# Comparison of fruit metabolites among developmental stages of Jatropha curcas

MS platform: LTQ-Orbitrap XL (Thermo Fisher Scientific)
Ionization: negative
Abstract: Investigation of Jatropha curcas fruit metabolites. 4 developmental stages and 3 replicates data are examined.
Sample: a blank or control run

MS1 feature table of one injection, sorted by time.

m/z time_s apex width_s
586.080 1136 3.4e4 21
198.026 1136 3.1e4 27
146.938 1136 2.5e4 12
267.967 1139 5.8e4 71
380.128 1139 3.2e4 18
350.104 1143 5.2e4 34
577.079 1143 4.3e4 16
1181.435 1143 4.3e4 18
401.021 1145 5.7e4 46
115.003 1145 4.2e4 69
188.684 1145 3.6e4 166
577.357 1146 3.8e4 11
218.966 1148 5.5e4 16
577.292 1148 5.4e4 37
348.093 1148 4.8e4 18
494.031 1148 4.6e4 111
577.263 1148 4.6e4 21
300.998 1148 4.0e4 35
198.028 1148 4.0e4 26
577.317 1148 2.7e4 14
128.035 1152 3.2e4 16
242.051 1152 3.1e4 18
149.024 1152 2.5e4 27
577.380 1153 5.0e4 28
348.110 1153 4.9e4 34
866.298 1155 4.7e4 92
577.265 1155 4.4e4 11
720.194 1155 3.7e4 14
199.170 1155 2.1e4 14
700.208 1157 5.5e4 129
220.966 1157 4.5e4 42
304.098 1157 4.4e4 21
893.318 1157 3.4e4 12
529.167 1159 3.4e4 27
218.958 1162 5.5e4 12
577.300 1162 4.6e4 9
577.363 1164 5.1e4 19
199.083 1164 3.2e4 12
577.241 1166 5.8e4 67
586.080 1166 3.5e4 14
661.388 1168 4.5e4 21
577.395 1169 4.4e4 16
728.231 1169 3.9e4 16
380.127 1171 3.4e4 23
119.035 1173 4.7e4 88
1181.434 1175 5.3e4 42
577.147 1175 3.1e4 12
235.925 1175 2.8e4 18
412.100 1176 3.5e4 41
577.079 1178 4.2e4 16
220.965 1180 5.3e4 51
222.963 1180 3.4e4 16
964.501 1182 5.3e4 30
129.019 1182 5.3e4 99
350.104 1183 5.3e4 16
271.067 1183 5.1e4 41
223.045 1183 4.3e4 23
215.032 1183 4.2e4 62
115.003 1183 3.2e4 37
510.154 1183 3.2e4 34
218.966 1185 3.9e4 14
188.707 1187 5.2e4 583
1163.678 1187 3.6e4 26
878.331 1189 5.7e4 65
577.152 1189 3.9e4 12
792.108 1189 3.4e4 16
188.707 1192 5.5e4 613
796.354 1192 3.0e4 12
577.274 1194 3.3e4 21
577.330 1196 4.6e4 23
577.340 1196 4.0e4 30
158.978 1196 3.0e4 19
147.030 1198 4.3e4 16
162.839 1198 3.4e4 41
222.966 1198 2.2e4 14
577.392 1199 5.5e4 14
867.291 1199 4.6e4 12
128.035 1199 4.4e4 30
577.262 1199 3.9e4 48
577.431 1201 3.8e4 16
1100.678 1205 4.3e4 71
304.100 1206 3.0e4 18
387.113 1208 4.3e4 78
235.926 1208 3.3e4 14
348.089 1210 4.5e4 32
529.167 1210 2.6e4 11
577.354 1212 4.9e4 34
321.173 1212 3.7e4 27
199.083 1212 2.6e4 11
577.380 1213 4.8e4 34
592.049 1213 4.5e4 21
180.059 1215 4.6e4 42
223.045 1217 4.1e4 65
380.127 1217 3.4e4 7
1163.678 1217 2.7e4 18
577.561 1219 4.2e4 18
562.040 1221 5.3e4 14
160.842 1221 4.1e4 25
720.195 1222 3.4e4 37
188.707 1228 5.5e4 615
